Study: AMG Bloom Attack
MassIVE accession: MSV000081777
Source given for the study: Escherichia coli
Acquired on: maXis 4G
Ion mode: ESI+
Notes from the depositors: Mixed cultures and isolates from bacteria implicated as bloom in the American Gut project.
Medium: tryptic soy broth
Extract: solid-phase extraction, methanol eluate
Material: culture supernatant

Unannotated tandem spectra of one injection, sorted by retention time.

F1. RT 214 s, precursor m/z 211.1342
(86.090 100)
(138.121 93)
(153.017 43)
(153.056 44)
(154.066 65)
(162.936 40)
(169.072 37)
(183.142 202)
(199.049 37)
(211.133 999)

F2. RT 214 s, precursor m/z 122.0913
(93.066 98)
(105.040 52)
(105.065 999)
(122.091 78)

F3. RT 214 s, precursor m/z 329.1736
(94.024 63)
(120.078 51)
(148.070 798)
(149.076 128)
(187.039 46)
(208.088 711)
(229.097 43)
(237.024 43)
(321.124 42)
(329.174 999)

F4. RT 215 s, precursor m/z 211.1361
(86.093 327)
(98.058 238)
(115.038 62)
(127.078 101)
(137.070 55)
(138.104 73)
(139.129 73)
(155.082 98)
(183.142 190)
(211.135 999)

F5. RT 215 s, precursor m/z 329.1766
(94.025 44)
(146.095 42)
(148.071 684)
(149.075 71)
(208.090 715)
(208.118 68)
(209.089 104)
(234.149 41)
(305.016 47)
(329.179 999)

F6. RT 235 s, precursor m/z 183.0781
(95.084 108)
(105.032 999)
(123.089 105)
(141.958 298)
(150.055 132)
(159.964 306)
(164.063 147)
(169.059 128)
(177.978 112)
(183.077 333)

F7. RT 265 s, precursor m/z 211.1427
(80.944 69)
(86.096 367)
(98.060 62)
(125.063 74)
(168.076 64)
(179.993 59)
(180.081 97)
(183.144 166)
(200.978 67)
(211.145 999)

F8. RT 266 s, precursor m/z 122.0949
(93.045 100)
(105.068 999)
(105.095 92)
(106.070 173)
(122.094 81)

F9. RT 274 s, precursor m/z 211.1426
(84.957 66)
(85.104 83)
(86.096 170)
(153.066 92)
(154.073 61)
(155.147 104)
(166.116 73)
(183.149 64)
(193.134 50)
(211.139 999)

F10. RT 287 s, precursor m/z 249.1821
(74.930 80)
(113.134 160)
(133.062 145)
(167.023 130)
(183.016 205)
(189.104 95)
(193.123 475)
(226.001 130)
(227.100 125)
(249.179 999)

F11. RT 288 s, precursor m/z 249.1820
(133.073 129)
(154.015 114)
(185.943 92)
(186.017 88)
(193.084 77)
(193.118 383)
(215.016 77)
(220.133 77)
(236.105 122)
(249.184 999)

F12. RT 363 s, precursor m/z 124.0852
(81.069 91)
(106.072 88)
(116.972 76)
(119.953 73)
(124.085 999)

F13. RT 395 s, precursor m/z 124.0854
(83.056 142)
(106.074 82)
(124.086 999)

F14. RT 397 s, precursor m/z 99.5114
(88.002 131)
(97.008 999)
(98.007 122)

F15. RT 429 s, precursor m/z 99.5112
(74.937 107)
(78.998 158)
(88.002 209)
(97.008 999)

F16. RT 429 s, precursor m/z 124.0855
(83.058 74)
(84.064 74)
(100.003 110)
(115.951 103)
(124.086 999)

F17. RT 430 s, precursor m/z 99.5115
(88.003 482)
(93.961 119)
(97.009 999)
(97.043 102)

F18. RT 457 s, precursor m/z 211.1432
(119.045 149)
(129.992 39)
(138.126 181)
(154.068 117)
(155.005 74)
(183.152 53)
(211.140 999)

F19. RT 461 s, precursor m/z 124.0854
(83.058 105)
(115.972 56)
(124.086 999)

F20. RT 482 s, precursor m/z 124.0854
(82.062 36)
(116.973 33)
(119.960 27)
(124.086 999)

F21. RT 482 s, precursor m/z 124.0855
(83.057 85)
(101.931 27)
(124.086 999)

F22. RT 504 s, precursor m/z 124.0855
(83.057 39)
(97.075 19)
(106.069 21)
(107.044 24)
(124.086 999)

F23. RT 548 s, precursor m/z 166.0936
(84.042 108)
(103.049 143)
(107.058 133)
(114.065 113)
(116.968 98)
(120.078 413)
(124.085 999)
(125.083 276)
(149.058 148)
(166.095 758)

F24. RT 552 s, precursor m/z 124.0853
(83.017 17)
(83.060 41)
(106.064 16)
(124.085 999)

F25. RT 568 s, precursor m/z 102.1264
(101.070 347)
(101.101 86)
(102.126 999)

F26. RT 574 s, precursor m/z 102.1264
(101.072 177)
(102.073 132)
(102.089 84)
(102.126 999)

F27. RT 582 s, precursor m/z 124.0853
(83.059 45)
(106.073 9)
(124.085 999)

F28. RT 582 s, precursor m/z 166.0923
(80.945 111)
(108.061 90)
(120.080 322)
(123.092 80)
(124.084 999)
(125.108 94)
(136.090 137)
(142.943 94)
(161.957 84)
(166.096 704)

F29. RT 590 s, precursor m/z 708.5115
(251.045 106)
(327.074 306)
(383.137 191)
(439.200 457)
(495.262 706)
(496.265 306)
(551.330 195)
(607.389 228)
(663.451 999)
(664.454 480)

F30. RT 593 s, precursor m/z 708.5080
(327.075 137)
(383.138 82)
(439.199 220)
(495.262 331)
(496.265 137)
(551.324 118)
(607.390 290)
(608.391 115)
(663.449 999)
(664.453 474)

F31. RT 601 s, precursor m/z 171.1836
(100.110 999)
(126.016 76)
(128.143 105)
(148.961 64)
(171.185 206)

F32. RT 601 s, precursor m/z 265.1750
(107.058 82)
(124.044 97)
(124.085 112)
(142.096 50)
(148.086 454)
(165.089 62)
(165.113 318)
(206.138 739)
(207.121 999)
(208.141 88)

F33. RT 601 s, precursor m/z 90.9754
(83.995 300)
(84.949 291)
(88.004 999)

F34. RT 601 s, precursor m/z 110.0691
(79.997 52)
(87.001 76)
(88.003 318)
(89.003 95)
(96.005 89)
(97.009 999)
(98.005 119)
(106.013 585)
(107.012 52)
(110.068 61)

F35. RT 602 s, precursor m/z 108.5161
(77.998 122)
(83.997 111)
(86.005 159)
(87.003 937)
(88.004 523)
(96.007 214)
(97.008 951)
(97.951 66)
(105.012 136)
(106.013 999)

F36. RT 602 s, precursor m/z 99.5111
(74.936 45)
(79.000 49)
(88.003 330)
(89.001 55)
(97.008 999)
(98.007 135)

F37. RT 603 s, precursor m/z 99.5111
(77.999 74)
(79.016 61)
(87.003 156)
(88.003 320)
(88.023 53)
(90.935 43)
(96.007 226)
(96.982 30)
(97.008 999)
(98.005 171)

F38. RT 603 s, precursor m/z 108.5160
(77.999 147)
(86.006 87)
(87.003 999)
(88.025 31)
(95.011 93)
(96.007 947)
(97.007 54)
(98.013 45)
(105.013 116)
(106.014 77)

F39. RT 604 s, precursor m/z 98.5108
(76.998 24)
(77.998 39)
(82.997 21)
(86.004 21)
(87.003 586)
(89.004 23)
(90.947 81)
(95.979 20)
(96.008 999)
(97.007 154)

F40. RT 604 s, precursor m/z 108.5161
(77.998 41)
(86.006 121)
(87.003 999)
(90.947 44)
(95.012 89)
(96.008 741)
(97.014 49)
(99.010 30)
(99.943 25)
(104.020 31)

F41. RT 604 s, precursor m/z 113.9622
(90.946 999)
(99.003 55)
(99.024 22)
(100.943 129)
(108.009 104)
(108.956 294)
(109.007 30)
(113.961 629)

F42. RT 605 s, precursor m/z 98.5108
(77.998 43)
(86.004 63)
(87.003 999)
(88.005 49)
(88.953 25)
(89.971 24)
(90.946 50)
(95.013 65)
(96.008 811)
(97.008 119)

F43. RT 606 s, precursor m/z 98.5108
(77.998 32)
(87.003 854)
(88.009 22)
(95.010 59)
(96.008 999)
(97.007 98)

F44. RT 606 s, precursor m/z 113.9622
(90.001 26)
(90.947 999)
(92.947 30)
(99.007 58)
(100.944 171)
(108.010 24)
(108.956 169)
(113.962 561)

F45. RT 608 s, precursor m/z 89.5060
(77.996 100)
(86.006 74)
(87.003 999)
(87.070 27)

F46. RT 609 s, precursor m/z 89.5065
(77.997 71)
(86.006 35)
(87.003 999)

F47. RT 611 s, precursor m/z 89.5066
(77.999 60)
(86.006 39)
(87.003 999)

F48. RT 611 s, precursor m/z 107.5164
(86.004 441)
(87.004 223)
(95.010 624)
(96.009 999)
(96.108 49)
(97.035 103)
(99.944 125)
(104.013 107)

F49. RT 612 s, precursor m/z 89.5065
(77.998 54)
(86.006 53)
(87.004 999)

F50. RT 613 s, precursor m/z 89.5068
(77.998 85)
(86.007 70)
(87.004 999)

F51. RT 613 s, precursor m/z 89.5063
(77.998 45)
(86.006 97)
(87.004 999)

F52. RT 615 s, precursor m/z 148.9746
(89.933 139)
(105.035 154)
(119.100 124)
(130.966 437)
(131.928 253)
(131.974 999)
(133.936 134)
(136.962 164)
(141.956 234)
(146.959 129)

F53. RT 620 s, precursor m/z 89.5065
(86.008 51)
(87.003 999)

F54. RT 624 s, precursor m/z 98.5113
(77.997 77)
(87.004 808)
(88.004 60)
(90.946 58)
(95.009 121)
(96.009 999)
(97.010 169)

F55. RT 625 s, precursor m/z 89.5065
(77.998 102)
(86.007 116)
(87.003 999)

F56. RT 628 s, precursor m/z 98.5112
(78.000 118)
(87.005 999)
(88.020 96)
(95.010 71)
(96.008 456)

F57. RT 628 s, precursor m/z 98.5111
(78.004 115)
(82.972 80)
(83.103 42)
(87.003 307)
(90.947 90)
(95.020 141)
(96.009 999)
(96.998 102)

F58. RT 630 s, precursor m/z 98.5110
(77.998 70)
(87.003 999)
(95.012 81)
(96.009 560)

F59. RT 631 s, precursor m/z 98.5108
(87.005 549)
(87.069 131)
(90.944 150)
(95.011 192)
(95.990 131)
(96.008 999)
(97.010 100)

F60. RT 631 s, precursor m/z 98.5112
(87.004 437)
(91.896 31)
(95.013 65)
(96.009 999)
(96.121 65)

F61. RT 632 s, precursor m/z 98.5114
(87.004 999)
(90.952 81)
(95.012 137)
(96.009 324)
(97.011 137)

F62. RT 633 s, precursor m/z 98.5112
(77.998 116)
(86.004 49)
(87.004 999)
(88.003 92)
(89.003 104)
(90.950 104)
(96.008 715)
(96.044 119)
(97.006 98)

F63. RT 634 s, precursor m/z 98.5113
(87.004 622)
(87.923 44)
(96.009 999)

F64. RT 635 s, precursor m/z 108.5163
(78.000 23)
(86.005 73)
(87.003 999)
(88.007 54)
(95.011 120)
(96.008 715)
(96.121 35)
(105.014 104)

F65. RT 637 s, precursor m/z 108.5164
(77.998 122)
(86.006 60)
(87.003 999)
(88.952 42)
(90.897 37)
(91.992 60)
(92.121 50)
(96.008 736)
(98.881 24)
(105.012 109)

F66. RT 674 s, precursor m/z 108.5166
(78.000 208)
(86.008 235)
(87.004 525)
(90.895 48)
(96.008 999)
(99.012 85)

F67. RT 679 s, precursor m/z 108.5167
(77.994 94)
(87.002 706)
(96.009 999)
(100.944 86)
(104.013 156)
(105.014 144)

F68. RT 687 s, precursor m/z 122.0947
(94.005 80)
(99.949 87)
(99.970 101)
(103.054 69)
(105.069 999)
(113.963 114)
(115.938 66)
(117.958 184)
(118.968 55)
(122.096 125)

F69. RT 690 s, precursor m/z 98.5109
(86.895 166)
(86.982 112)
(87.004 999)
(95.009 141)
(96.008 273)
(97.010 112)

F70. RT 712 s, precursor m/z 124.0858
(83.057 61)
(106.075 171)
(115.961 63)
(124.084 999)

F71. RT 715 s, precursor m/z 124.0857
(83.057 33)
(84.054 40)
(85.059 60)
(106.073 177)
(107.045 48)
(124.084 999)

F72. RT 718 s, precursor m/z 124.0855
(83.064 113)
(106.065 92)
(124.088 999)

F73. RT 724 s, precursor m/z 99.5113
(88.004 275)
(96.004 101)
(97.007 999)
(97.511 94)
(99.511 159)

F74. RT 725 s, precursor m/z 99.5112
(77.999 72)
(78.995 84)
(88.007 75)
(97.009 999)
(97.052 44)
(98.001 196)

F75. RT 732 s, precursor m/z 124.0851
(84.042 146)
(90.951 114)
(106.069 49)
(108.957 88)
(113.963 65)
(115.957 81)
(116.974 101)
(124.087 999)

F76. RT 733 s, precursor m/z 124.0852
(91.949 207)
(97.075 89)
(99.948 93)
(106.066 191)
(108.053 93)
(113.963 61)
(124.085 999)

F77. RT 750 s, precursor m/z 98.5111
(86.006 150)
(87.004 492)
(96.009 999)
(96.099 45)

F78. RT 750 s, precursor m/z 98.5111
(87.003 748)
(96.009 999)
(97.000 89)

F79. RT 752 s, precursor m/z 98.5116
(77.997 106)
(86.003 61)
(86.013 49)
(87.004 632)
(88.004 36)
(95.015 50)
(96.009 999)

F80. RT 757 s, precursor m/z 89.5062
(84.003 42)
(86.004 105)
(87.004 999)
(87.088 29)

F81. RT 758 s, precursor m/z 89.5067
(77.997 119)
(82.994 46)
(84.005 43)
(86.006 79)
(87.004 999)

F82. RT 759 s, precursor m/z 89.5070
(86.007 80)
(87.003 999)
(87.052 28)
(87.111 24)

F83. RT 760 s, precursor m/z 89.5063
(78.006 40)
(86.006 53)
(87.003 999)

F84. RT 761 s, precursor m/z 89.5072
(77.997 72)
(82.997 38)
(86.009 70)
(87.003 999)
(87.108 39)

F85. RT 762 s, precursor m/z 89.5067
(77.999 39)
(79.017 23)
(86.005 139)
(87.003 999)

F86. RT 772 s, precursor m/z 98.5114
(87.004 999)
(87.032 130)
(90.946 160)
(95.009 97)
(95.894 52)
(96.009 958)
(96.056 59)

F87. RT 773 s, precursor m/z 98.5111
(77.001 73)
(77.966 44)
(77.999 154)
(86.010 51)
(87.004 999)
(95.011 83)
(96.009 369)
(96.054 20)

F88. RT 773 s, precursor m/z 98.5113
(87.003 784)
(89.963 107)
(95.009 72)
(96.008 999)
(96.101 64)
(97.009 307)
